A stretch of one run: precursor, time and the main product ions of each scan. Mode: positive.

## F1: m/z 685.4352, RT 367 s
> <peak mz="685.436" i="100"/>
> <peak mz="184.077" i="12"/>
> <peak mz="559.529" i="4"/>
> <peak mz="149.023" i="3"/>
> <peak mz="598.426" i="3"/>
> <peak mz="362.968" i="2"/>
> <peak mz="596.435" i="2"/>
> <peak mz="106.039" i="2"/>
> <peak mz="617.583" i="2"/>
> <peak mz="252.144" i="2"/>
> <peak mz="418.323" i="2"/>
> <peak mz="643.453" i="2"/>
> <peak mz="323.032" i="2"/>
> <peak mz="446.831" i="2"/>

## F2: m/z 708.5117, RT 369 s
> <peak mz="663.453" i="100"/>
> <peak mz="184.075" i="81"/>
> <peak mz="607.395" i="51"/>
> <peak mz="551.328" i="38"/>
> <peak mz="495.274" i="37"/>
> <peak mz="708.519" i="31"/>
> <peak mz="664.458" i="29"/>
> <peak mz="383.142" i="23"/>
> <peak mz="705.583" i="19"/>
> <peak mz="609.392" i="18"/>
> <peak mz="705.546" i="18"/>
> <peak mz="363.306" i="17"/>
> <peak mz="395.342" i="17"/>
> <peak mz="369.355" i="15"/>

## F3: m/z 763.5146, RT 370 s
> <peak mz="184.075" i="100"/>
> <peak mz="101.072" i="36"/>
> <peak mz="760.583" i="19"/>
> <peak mz="625.518" i="17"/>
> <peak mz="761.587" i="15"/>
> <peak mz="623.500" i="11"/>
> <peak mz="385.281" i="10"/>
> <peak mz="627.540" i="8"/>
> <peak mz="759.583" i="8"/>
> <peak mz="164.007" i="7"/>
> <peak mz="721.475" i="7"/>
> <peak mz="185.077" i="7"/>
> <peak mz="186.081" i="5"/>
> <peak mz="621.513" i="5"/>

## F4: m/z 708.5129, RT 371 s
> <peak mz="663.458" i="100"/>
> <peak mz="664.457" i="43"/>
> <peak mz="708.511" i="35"/>
> <peak mz="551.330" i="26"/>
> <peak mz="608.391" i="25"/>
> <peak mz="607.389" i="18"/>
> <peak mz="495.269" i="17"/>
> <peak mz="184.073" i="16"/>
> <peak mz="496.261" i="12"/>
> <peak mz="705.584" i="10"/>
> <peak mz="665.461" i="6"/>
> <peak mz="185.078" i="6"/>
> <peak mz="439.206" i="6"/>
> <peak mz="665.432" i="5"/>

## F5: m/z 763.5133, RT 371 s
> <peak mz="184.075" i="100"/>
> <peak mz="101.072" i="44"/>
> <peak mz="625.517" i="17"/>
> <peak mz="759.573" i="12"/>
> <peak mz="761.556" i="12"/>
> <peak mz="760.578" i="10"/>
> <peak mz="385.271" i="10"/>
> <peak mz="378.281" i="8"/>
> <peak mz="385.249" i="7"/>
> <peak mz="179.182" i="6"/>
> <peak mz="601.517" i="5"/>
> <peak mz="627.547" i="5"/>
> <peak mz="624.508" i="5"/>
> <peak mz="102.072" i="5"/>

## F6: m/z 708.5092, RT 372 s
> <peak mz="663.455" i="100"/>
> <peak mz="607.392" i="79"/>
> <peak mz="708.511" i="53"/>
> <peak mz="664.461" i="38"/>
> <peak mz="551.335" i="27"/>
> <peak mz="184.076" i="22"/>
> <peak mz="439.205" i="21"/>
> <peak mz="608.400" i="18"/>
> <peak mz="665.453" i="15"/>
> <peak mz="496.266" i="13"/>
> <peak mz="185.079" i="11"/>
> <peak mz="552.331" i="10"/>
> <peak mz="383.145" i="8"/>
> <peak mz="495.280" i="8"/>

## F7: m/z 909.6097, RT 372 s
> <peak mz="247.168" i="100"/>
> <peak mz="124.088" i="29"/>
> <peak mz="248.166" i="19"/>
> <peak mz="906.510" i="15"/>
> <peak mz="603.549" i="14"/>
> <peak mz="305.981" i="14"/>
> <peak mz="768.528" i="14"/>
> <peak mz="769.502" i="12"/>
> <peak mz="496.153" i="12"/>
> <peak mz="723.506" i="11"/>
> <peak mz="249.187" i="11"/>
> <peak mz="457.215" i="11"/>
> <peak mz="285.011" i="10"/>
> <peak mz="369.160" i="10"/>

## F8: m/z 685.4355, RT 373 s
> <peak mz="685.436" i="100"/>
> <peak mz="665.457" i="1"/>

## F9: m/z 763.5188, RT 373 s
> <peak mz="184.076" i="100"/>
> <peak mz="101.071" i="54"/>
> <peak mz="385.270" i="20"/>
> <peak mz="760.575" i="16"/>
> <peak mz="760.613" i="12"/>
> <peak mz="625.514" i="10"/>
> <peak mz="623.506" i="8"/>
> <peak mz="624.539" i="6"/>
> <peak mz="761.571" i="6"/>
> <peak mz="626.526" i="6"/>
> <peak mz="185.076" i="5"/>
> <peak mz="761.485" i="5"/>
> <peak mz="624.075" i="4"/>
> <peak mz="627.536" i="4"/>

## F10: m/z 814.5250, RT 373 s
> <peak mz="184.075" i="100"/>
> <peak mz="812.611" i="23"/>
> <peak mz="811.665" i="8"/>
> <peak mz="810.604" i="6"/>
> <peak mz="185.076" i="4"/>
> <peak mz="164.007" i="4"/>
> <peak mz="674.511" i="3"/>
> <peak mz="812.532" i="3"/>

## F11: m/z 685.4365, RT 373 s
> <peak mz="685.435" i="100"/>
> <peak mz="608.397" i="1"/>

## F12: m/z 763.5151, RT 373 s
> <peak mz="184.074" i="100"/>
> <peak mz="101.071" i="51"/>
> <peak mz="760.594" i="26"/>
> <peak mz="761.589" i="16"/>
> <peak mz="759.647" i="10"/>
> <peak mz="185.077" i="8"/>
> <peak mz="385.280" i="7"/>
> <peak mz="339.338" i="5"/>
> <peak mz="627.560" i="5"/>
> <peak mz="387.282" i="5"/>
> <peak mz="526.326" i="5"/>
> <peak mz="431.737" i="5"/>
> <peak mz="759.588" i="5"/>
> <peak mz="378.277" i="5"/>

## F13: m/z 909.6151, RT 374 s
> <peak mz="247.168" i="100"/>
> <peak mz="124.089" i="37"/>
> <peak mz="305.983" i="20"/>
> <peak mz="248.170" i="12"/>
> <peak mz="835.388" i="9"/>
> <peak mz="896.608" i="9"/>
> <peak mz="869.815" i="7"/>
> <peak mz="397.243" i="7"/>
> <peak mz="828.549" i="7"/>
> <peak mz="190.901" i="6"/>
> <peak mz="226.989" i="6"/>
> <peak mz="148.088" i="6"/>
> <peak mz="564.453" i="6"/>
> <peak mz="597.469" i="6"/>

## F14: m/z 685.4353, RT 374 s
> <peak mz="685.436" i="100"/>
> <peak mz="685.594" i="1"/>

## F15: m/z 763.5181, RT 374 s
> <peak mz="101.071" i="100"/>
> <peak mz="184.075" i="81"/>
> <peak mz="760.582" i="17"/>
> <peak mz="185.080" i="16"/>
> <peak mz="761.601" i="10"/>
> <peak mz="135.116" i="7"/>
> <peak mz="625.519" i="7"/>
> <peak mz="627.527" i="7"/>
> <peak mz="760.492" i="6"/>
> <peak mz="186.079" i="5"/>
> <peak mz="103.065" i="4"/>
> <peak mz="147.992" i="4"/>
> <peak mz="599.512" i="4"/>
> <peak mz="593.469" i="4"/>

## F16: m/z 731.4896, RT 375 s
> <peak mz="686.440" i="100"/>
> <peak mz="687.444" i="94"/>
> <peak mz="184.075" i="79"/>
> <peak mz="688.449" i="22"/>
> <peak mz="689.444" i="8"/>
> <peak mz="685.467" i="7"/>
> <peak mz="665.508" i="6"/>
> <peak mz="663.453" i="6"/>
> <peak mz="687.361" i="5"/>
> <peak mz="586.523" i="5"/>
> <peak mz="563.477" i="5"/>
> <peak mz="731.481" i="5"/>
> <peak mz="392.805" i="5"/>
> <peak mz="369.353" i="4"/>

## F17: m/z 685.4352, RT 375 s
> <peak mz="685.435" i="100"/>
> <peak mz="665.467" i="1"/>

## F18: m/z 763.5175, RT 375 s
> <peak mz="101.071" i="100"/>
> <peak mz="184.074" i="87"/>
> <peak mz="760.581" i="18"/>
> <peak mz="761.591" i="18"/>
> <peak mz="164.011" i="10"/>
> <peak mz="385.272" i="8"/>
> <peak mz="186.082" i="7"/>
> <peak mz="625.517" i="7"/>
> <peak mz="185.079" i="6"/>
> <peak mz="623.425" i="5"/>
> <peak mz="663.452" i="5"/>
> <peak mz="386.277" i="4"/>
> <peak mz="155.019" i="4"/>
> <peak mz="664.319" i="4"/>

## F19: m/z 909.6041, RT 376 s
> <peak mz="247.169" i="100"/>
> <peak mz="124.087" i="52"/>
> <peak mz="248.170" i="12"/>
> <peak mz="305.983" i="9"/>
> <peak mz="685.439" i="8"/>
> <peak mz="794.501" i="5"/>
> <peak mz="247.137" i="4"/>
> <peak mz="744.433" i="4"/>
> <peak mz="308.043" i="4"/>
> <peak mz="572.646" i="3"/>
> <peak mz="645.459" i="3"/>

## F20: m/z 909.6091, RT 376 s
> <peak mz="247.169" i="100"/>
> <peak mz="124.088" i="35"/>
> <peak mz="305.980" i="11"/>
> <peak mz="685.430" i="8"/>
> <peak mz="687.456" i="4"/>
> <peak mz="300.324" i="4"/>
> <peak mz="906.494" i="4"/>
> <peak mz="599.456" i="3"/>
> <peak mz="246.138" i="3"/>
> <peak mz="305.289" i="3"/>
> <peak mz="327.979" i="3"/>
> <peak mz="686.443" i="3"/>

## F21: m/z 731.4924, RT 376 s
> <peak mz="687.443" i="100"/>
> <peak mz="686.439" i="57"/>
> <peak mz="184.074" i="39"/>
> <peak mz="688.445" i="24"/>
> <peak mz="685.428" i="8"/>
> <peak mz="689.448" i="4"/>
> <peak mz="369.354" i="4"/>
> <peak mz="671.733" i="3"/>

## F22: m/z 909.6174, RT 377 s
> <peak mz="247.169" i="100"/>
> <peak mz="124.088" i="41"/>
> <peak mz="248.174" i="14"/>
> <peak mz="685.433" i="9"/>
> <peak mz="125.091" i="5"/>
> <peak mz="305.977" i="5"/>
> <peak mz="686.446" i="4"/>
> <peak mz="865.307" i="4"/>
> <peak mz="560.529" i="4"/>
> <peak mz="865.343" i="4"/>
> <peak mz="518.208" i="4"/>
> <peak mz="284.005" i="4"/>
> <peak mz="603.502" i="4"/>
> <peak mz="906.592" i="3"/>

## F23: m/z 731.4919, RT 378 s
> <peak mz="687.441" i="100"/>
> <peak mz="686.442" i="79"/>
> <peak mz="184.074" i="38"/>
> <peak mz="688.440" i="17"/>
> <peak mz="689.438" i="9"/>
> <peak mz="589.523" i="5"/>
> <peak mz="388.477" i="4"/>
> <peak mz="685.438" i="4"/>
> <peak mz="184.044" i="4"/>
> <peak mz="728.479" i="4"/>
> <peak mz="142.174" i="4"/>
> <peak mz="287.279" i="3"/>
> <peak mz="330.286" i="3"/>

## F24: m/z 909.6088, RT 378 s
> <peak mz="247.168" i="100"/>
> <peak mz="124.087" i="46"/>
> <peak mz="248.167" i="21"/>
> <peak mz="725.554" i="8"/>
> <peak mz="685.432" i="7"/>
> <peak mz="906.603" i="6"/>
> <peak mz="249.176" i="5"/>
> <peak mz="868.294" i="5"/>
> <peak mz="906.493" i="5"/>
> <peak mz="268.001" i="5"/>
> <peak mz="741.515" i="4"/>
> <peak mz="125.091" i="4"/>
> <peak mz="247.069" i="4"/>
> <peak mz="305.976" i="4"/>

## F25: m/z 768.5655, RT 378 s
> <peak mz="184.073" i="100"/>
> <peak mz="768.560" i="41"/>
> <peak mz="627.534" i="22"/>
> <peak mz="101.072" i="15"/>
> <peak mz="625.519" i="13"/>
> <peak mz="729.464" i="12"/>
> <peak mz="102.074" i="12"/>
> <peak mz="626.534" i="12"/>
> <peak mz="629.549" i="10"/>
> <peak mz="609.564" i="9"/>
> <peak mz="764.526" i="9"/>
> <peak mz="149.098" i="9"/>
> <peak mz="125.004" i="8"/>
> <peak mz="185.077" i="8"/>

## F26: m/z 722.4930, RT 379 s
> <peak mz="685.436" i="100"/>
> <peak mz="686.438" i="34"/>
> <peak mz="663.451" i="11"/>
> <peak mz="664.457" i="5"/>
> <peak mz="607.391" i="5"/>
> <peak mz="361.274" i="4"/>
> <peak mz="551.329" i="4"/>
> <peak mz="495.267" i="3"/>

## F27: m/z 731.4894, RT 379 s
> <peak mz="687.442" i="100"/>
> <peak mz="686.436" i="66"/>
> <peak mz="184.075" i="18"/>
> <peak mz="688.458" i="17"/>
> <peak mz="687.321" i="4"/>
> <peak mz="257.886" i="3"/>

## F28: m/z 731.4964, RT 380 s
> <peak mz="687.440" i="100"/>
> <peak mz="686.436" i="61"/>
> <peak mz="184.075" i="56"/>
> <peak mz="688.445" i="23"/>
> <peak mz="705.453" i="4"/>
> <peak mz="655.650" i="4"/>
> <peak mz="185.074" i="4"/>
> <peak mz="663.459" i="4"/>
> <peak mz="117.156" i="4"/>
> <peak mz="711.938" i="4"/>
> <peak mz="689.444" i="3"/>

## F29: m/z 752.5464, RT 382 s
> <peak mz="184.075" i="100"/>
> <peak mz="361.279" i="83"/>
> <peak mz="750.546" i="60"/>
> <peak mz="359.263" i="33"/>
> <peak mz="609.528" i="31"/>
> <peak mz="387.294" i="30"/>
> <peak mz="362.283" i="30"/>
> <peak mz="390.277" i="23"/>
> <peak mz="610.533" i="18"/>
> <peak mz="392.290" i="16"/>
> <peak mz="611.548" i="13"/>
> <peak mz="203.181" i="12"/>
> <peak mz="364.267" i="10"/>
> <peak mz="749.540" i="10"/>

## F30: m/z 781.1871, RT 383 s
> <peak mz="184.074" i="100"/>
> <peak mz="781.186" i="18"/>
> <peak mz="778.536" i="7"/>
> <peak mz="185.079" i="4"/>
> <peak mz="372.101" i="4"/>
> <peak mz="779.538" i="3"/>

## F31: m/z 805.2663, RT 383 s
> <peak mz="184.075" i="100"/>
> <peak mz="803.540" i="19"/>
> <peak mz="802.539" i="15"/>
> <peak mz="619.477" i="15"/>
> <peak mz="620.471" i="9"/>
> <peak mz="743.459" i="7"/>
> <peak mz="621.482" i="5"/>
> <peak mz="622.486" i="5"/>
> <peak mz="146.982" i="4"/>
> <peak mz="749.518" i="4"/>
> <peak mz="805.263" i="3"/>
> <peak mz="744.483" i="3"/>
> <peak mz="144.113" i="3"/>

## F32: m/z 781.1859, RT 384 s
> <peak mz="184.075" i="100"/>
> <peak mz="781.189" i="30"/>
> <peak mz="778.535" i="7"/>
> <peak mz="357.067" i="6"/>
> <peak mz="356.072" i="4"/>
> <peak mz="373.102" i="4"/>
> <peak mz="371.104" i="4"/>
> <peak mz="281.057" i="3"/>
> <peak mz="372.099" i="3"/>

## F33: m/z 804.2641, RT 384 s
> <peak mz="184.074" i="100"/>
> <peak mz="802.534" i="27"/>
> <peak mz="619.466" i="8"/>
> <peak mz="621.485" i="6"/>
> <peak mz="749.509" i="5"/>
> <peak mz="745.488" i="4"/>
> <peak mz="146.984" i="4"/>
> <peak mz="743.453" i="3"/>

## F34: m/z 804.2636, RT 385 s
> <peak mz="184.074" i="100"/>
> <peak mz="802.533" i="23"/>
> <peak mz="146.982" i="15"/>
> <peak mz="619.468" i="10"/>
> <peak mz="743.458" i="8"/>
> <peak mz="749.516" i="8"/>
> <peak mz="597.497" i="7"/>
> <peak mz="621.486" i="7"/>
> <peak mz="620.470" i="6"/>
> <peak mz="185.074" i="5"/>
> <peak mz="623.493" i="5"/>
> <peak mz="622.507" i="4"/>
> <peak mz="327.211" i="4"/>
> <peak mz="802.590" i="4"/>

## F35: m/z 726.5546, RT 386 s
> <peak mz="685.435" i="100"/>
> <peak mz="686.439" i="51"/>
> <peak mz="687.440" i="14"/>
> <peak mz="726.558" i="7"/>
> <peak mz="664.461" i="5"/>
> <peak mz="361.275" i="5"/>
> <peak mz="666.480" i="4"/>
> <peak mz="542.490" i="4"/>
> <peak mz="688.451" i="3"/>
> <peak mz="585.526" i="3"/>
> <peak mz="663.443" i="3"/>

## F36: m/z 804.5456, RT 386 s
> <peak mz="184.075" i="100"/>
> <peak mz="804.540" i="14"/>
> <peak mz="802.523" i="13"/>
> <peak mz="185.080" i="8"/>
> <peak mz="619.463" i="8"/>
> <peak mz="146.981" i="5"/>
> <peak mz="745.480" i="4"/>
> <peak mz="743.454" i="3"/>

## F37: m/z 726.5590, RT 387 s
> <peak mz="685.435" i="100"/>
> <peak mz="686.438" i="40"/>
> <peak mz="687.439" i="13"/>
> <peak mz="666.474" i="6"/>
> <peak mz="361.279" i="5"/>
> <peak mz="688.449" i="4"/>
> <peak mz="542.492" i="3"/>
> <peak mz="337.283" i="3"/>

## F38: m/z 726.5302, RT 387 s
> <peak mz="685.436" i="100"/>
> <peak mz="686.441" i="49"/>
> <peak mz="687.437" i="14"/>
> <peak mz="542.492" i="8"/>
> <peak mz="361.275" i="5"/>
> <peak mz="337.278" i="4"/>
> <peak mz="666.490" i="4"/>
> <peak mz="663.457" i="4"/>
> <peak mz="667.492" i="4"/>
> <peak mz="664.452" i="3"/>
> <peak mz="688.440" i="3"/>
> <peak mz="723.507" i="3"/>

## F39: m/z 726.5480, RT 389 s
> <peak mz="685.435" i="100"/>
> <peak mz="686.435" i="45"/>
> <peak mz="687.444" i="20"/>
> <peak mz="726.553" i="15"/>
> <peak mz="666.485" i="11"/>
> <peak mz="337.280" i="10"/>
> <peak mz="542.504" i="9"/>
> <peak mz="585.525" i="6"/>
> <peak mz="586.527" i="5"/>
> <peak mz="667.505" i="4"/>
> <peak mz="724.527" i="4"/>
> <peak mz="688.447" i="3"/>

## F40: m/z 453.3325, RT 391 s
> <peak mz="187.036" i="100"/>
> <peak mz="453.338" i="62"/>
> <peak mz="188.036" i="17"/>
> <peak mz="80.945" i="15"/>
> <peak mz="158.964" i="13"/>
> <peak mz="90.978" i="9"/>
> <peak mz="137.059" i="8"/>
> <peak mz="148.940" i="8"/>
> <peak mz="193.026" i="8"/>
> <peak mz="285.820" i="8"/>
> <peak mz="197.073" i="8"/>
> <peak mz="339.154" i="7"/>
> <peak mz="383.982" i="7"/>
> <peak mz="284.824" i="7"/>

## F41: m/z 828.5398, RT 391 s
> <peak mz="828.545" i="100"/>
> <peak mz="645.490" i="60"/>
> <peak mz="769.477" i="45"/>
> <peak mz="184.073" i="40"/>
> <peak mz="646.486" i="28"/>
> <peak mz="623.507" i="22"/>
> <peak mz="770.470" i="13"/>
> <peak mz="646.441" i="13"/>
> <peak mz="141.164" i="10"/>
> <peak mz="466.692" i="10"/>
> <peak mz="825.469" i="9"/>
> <peak mz="686.435" i="9"/>
> <peak mz="306.987" i="9"/>
> <peak mz="559.517" i="8"/>

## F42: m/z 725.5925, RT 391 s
> <peak mz="685.437" i="100"/>
> <peak mz="686.438" i="71"/>
> <peak mz="337.275" i="24"/>
> <peak mz="666.489" i="24"/>
> <peak mz="687.439" i="18"/>
> <peak mz="542.491" i="16"/>
> <peak mz="667.495" i="13"/>
> <peak mz="722.511" i="13"/>
> <peak mz="338.284" i="10"/>
> <peak mz="361.274" i="9"/>
> <peak mz="586.533" i="9"/>
> <peak mz="585.525" i="8"/>
> <peak mz="390.273" i="6"/>
> <peak mz="668.480" i="6"/>

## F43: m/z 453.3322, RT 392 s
> <peak mz="187.037" i="100"/>
> <peak mz="453.336" i="86"/>
> <peak mz="451.266" i="13"/>
> <peak mz="284.817" i="13"/>
> <peak mz="436.415" i="12"/>
> <peak mz="311.020" i="12"/>
> <peak mz="188.046" i="11"/>
> <peak mz="205.045" i="10"/>
> <peak mz="420.261" i="9"/>
> <peak mz="138.909" i="8"/>
> <peak mz="189.049" i="7"/>
> <peak mz="161.001" i="7"/>
> <peak mz="188.991" i="7"/>
> <peak mz="448.041" i="6"/>

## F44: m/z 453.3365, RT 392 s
> <peak mz="453.334" i="100"/>
> <peak mz="187.037" i="81"/>
> <peak mz="188.039" i="6"/>
> <peak mz="233.073" i="3"/>
> <peak mz="415.822" i="3"/>
> <peak mz="212.139" i="3"/>
> <peak mz="205.052" i="3"/>
> <peak mz="198.185" i="3"/>
> <peak mz="451.300" i="3"/>
> <peak mz="148.984" i="3"/>
> <peak mz="223.106" i="3"/>
> <peak mz="279.065" i="3"/>
> <peak mz="198.863" i="2"/>
> <peak mz="451.248" i="2"/>

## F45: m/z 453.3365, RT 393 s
> <peak mz="187.039" i="100"/>
> <peak mz="453.339" i="96"/>
> <peak mz="188.041" i="10"/>
> <peak mz="205.052" i="4"/>
> <peak mz="450.746" i="4"/>
> <peak mz="451.263" i="4"/>

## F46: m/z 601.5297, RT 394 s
> <peak mz="601.532" i="100"/>
> <peak mz="599.516" i="17"/>
> <peak mz="81.070" i="12"/>
> <peak mz="555.474" i="11"/>
> <peak mz="567.317" i="11"/>
> <peak mz="313.029" i="9"/>
> <peak mz="569.392" i="9"/>
> <peak mz="104.994" i="9"/>
> <peak mz="281.113" i="9"/>
> <peak mz="386.985" i="8"/>
> <peak mz="188.049" i="8"/>
> <peak mz="246.991" i="8"/>
> <peak mz="550.325" i="8"/>
> <peak mz="599.400" i="8"/>

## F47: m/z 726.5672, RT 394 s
> <peak mz="685.437" i="100"/>
> <peak mz="686.439" i="68"/>
> <peak mz="542.490" i="34"/>
> <peak mz="666.484" i="29"/>
> <peak mz="184.075" i="26"/>
> <peak mz="337.277" i="26"/>
> <peak mz="390.283" i="16"/>
> <peak mz="543.486" i="13"/>
> <peak mz="586.528" i="13"/>
> <peak mz="339.301" i="11"/>
> <peak mz="361.276" i="11"/>
> <peak mz="661.416" i="11"/>
> <peak mz="724.524" i="11"/>
> <peak mz="688.447" i="9"/>

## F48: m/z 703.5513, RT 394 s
> <peak mz="184.074" i="100"/>
> <peak mz="185.078" i="11"/>
> <peak mz="337.277" i="9"/>
> <peak mz="701.424" i="5"/>
> <peak mz="364.268" i="3"/>

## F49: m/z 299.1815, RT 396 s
> <peak mz="158.990" i="100"/>
> <peak mz="96.924" i="89"/>
> <peak mz="283.273" i="80"/>
> <peak mz="90.979" i="73"/>
> <peak mz="119.961" i="68"/>
> <peak mz="263.205" i="57"/>
> <peak mz="282.283" i="36"/>

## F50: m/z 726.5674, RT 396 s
> <peak mz="685.435" i="100"/>
> <peak mz="686.438" i="34"/>
> <peak mz="666.487" i="32"/>
> <peak mz="726.560" i="25"/>
> <peak mz="542.493" i="21"/>
> <peak mz="337.276" i="19"/>
> <peak mz="687.443" i="17"/>
> <peak mz="184.075" i="15"/>
> <peak mz="585.530" i="10"/>
> <peak mz="361.267" i="8"/>
> <peak mz="667.490" i="8"/>
> <peak mz="543.489" i="8"/>
> <peak mz="390.283" i="7"/>
> <peak mz="362.282" i="6"/>

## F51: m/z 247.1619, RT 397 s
> <peak mz="124.088" i="100"/>
> <peak mz="125.090" i="14"/>
> <peak mz="80.949" i="5"/>
> <peak mz="165.114" i="4"/>

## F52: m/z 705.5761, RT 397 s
> <peak mz="184.076" i="100"/>
> <peak mz="703.572" i="24"/>
> <peak mz="185.080" i="8"/>
> <peak mz="663.459" i="7"/>
> <peak mz="607.399" i="7"/>
> <peak mz="551.324" i="4"/>
> <peak mz="703.446" i="4"/>
> <peak mz="664.450" i="4"/>
> <peak mz="247.246" i="3"/>

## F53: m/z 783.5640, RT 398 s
> <peak mz="184.076" i="100"/>
> <peak mz="783.573" i="17"/>
> <peak mz="185.078" i="10"/>
> <peak mz="780.558" i="10"/>
> <peak mz="781.560" i="3"/>

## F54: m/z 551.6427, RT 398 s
> <peak mz="472.368" i="100"/>
> <peak mz="298.348" i="70"/>
> <peak mz="135.125" i="65"/>
> <peak mz="90.976" i="52"/>
> <peak mz="177.167" i="49"/>
> <peak mz="188.152" i="49"/>
> <peak mz="160.123" i="47"/>
> <peak mz="131.089" i="44"/>
> <peak mz="145.101" i="44"/>
> <peak mz="427.183" i="44"/>
> <peak mz="437.336" i="41"/>
> <peak mz="529.371" i="41"/>
> <peak mz="97.099" i="40"/>
> <peak mz="513.394" i="40"/>

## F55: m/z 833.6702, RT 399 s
> <peak mz="829.553" i="100"/>
> <peak mz="184.075" i="49"/>
> <peak mz="830.552" i="35"/>
> <peak mz="646.491" i="30"/>
> <peak mz="647.495" i="20"/>
> <peak mz="771.478" i="20"/>
> <peak mz="770.487" i="20"/>
> <peak mz="625.502" i="19"/>
> <peak mz="624.511" i="12"/>
> <peak mz="605.482" i="11"/>
> <peak mz="831.573" i="10"/>
> <peak mz="830.705" i="10"/>
> <peak mz="146.985" i="9"/>
> <peak mz="90.976" i="9"/>

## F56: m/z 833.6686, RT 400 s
> <peak mz="829.556" i="100"/>
> <peak mz="184.075" i="94"/>
> <peak mz="833.660" i="71"/>
> <peak mz="830.564" i="46"/>
> <peak mz="770.487" i="43"/>
> <peak mz="146.985" i="19"/>
> <peak mz="647.487" i="17"/>
> <peak mz="646.484" i="15"/>
> <peak mz="645.480" i="15"/>
> <peak mz="646.450" i="14"/>
> <peak mz="831.682" i="13"/>
> <peak mz="444.465" i="13"/>
> <peak mz="344.257" i="12"/>
> <peak mz="829.727" i="12"/>

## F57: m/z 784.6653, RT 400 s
> <peak mz="184.075" i="100"/>
> <peak mz="782.570" i="48"/>
> <peak mz="264.269" i="10"/>
> <peak mz="185.078" i="7"/>
> <peak mz="766.653" i="5"/>
> <peak mz="767.663" i="5"/>
> <peak mz="605.611" i="5"/>
> <peak mz="781.554" i="4"/>

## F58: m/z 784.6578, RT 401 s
> <peak mz="184.074" i="100"/>
> <peak mz="782.568" i="43"/>
> <peak mz="264.271" i="10"/>
> <peak mz="766.658" i="8"/>
> <peak mz="185.079" i="8"/>
> <peak mz="604.609" i="7"/>
> <peak mz="781.558" i="4"/>
> <peak mz="605.603" i="4"/>
> <peak mz="767.644" i="4"/>
> <peak mz="780.543" i="4"/>
> <peak mz="725.551" i="3"/>

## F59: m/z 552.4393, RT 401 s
> <peak mz="550.629" i="100"/>
> <peak mz="472.371" i="16"/>
> <peak mz="473.370" i="13"/>
> <peak mz="353.272" i="12"/>
> <peak mz="205.164" i="11"/>
> <peak mz="313.322" i="10"/>
> <peak mz="550.437" i="7"/>
> <peak mz="337.250" i="7"/>
> <peak mz="309.175" i="7"/>
> <peak mz="87.054" i="6"/>
> <peak mz="511.019" i="6"/>
> <peak mz="196.121" i="6"/>
> <peak mz="269.235" i="6"/>
> <peak mz="159.116" i="5"/>

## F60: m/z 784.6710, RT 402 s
> <peak mz="184.075" i="100"/>
> <peak mz="782.569" i="46"/>
> <peak mz="185.078" i="10"/>
> <peak mz="766.656" i="7"/>
> <peak mz="767.654" i="5"/>
> <peak mz="264.270" i="5"/>
> <peak mz="604.600" i="5"/>
> <peak mz="125.000" i="4"/>
> <peak mz="781.554" i="3"/>

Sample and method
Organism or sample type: Homo sapiens
MS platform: maXis
Preparation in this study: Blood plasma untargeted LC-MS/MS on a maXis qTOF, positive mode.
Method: LC-MS/MS positive mode maXis
Material: blood plasma
Clinical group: before antibiotics
Time: 240 min after dosing
Treatment: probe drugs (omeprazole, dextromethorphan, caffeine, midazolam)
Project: INN - Drug Metabolism Blood
Tags: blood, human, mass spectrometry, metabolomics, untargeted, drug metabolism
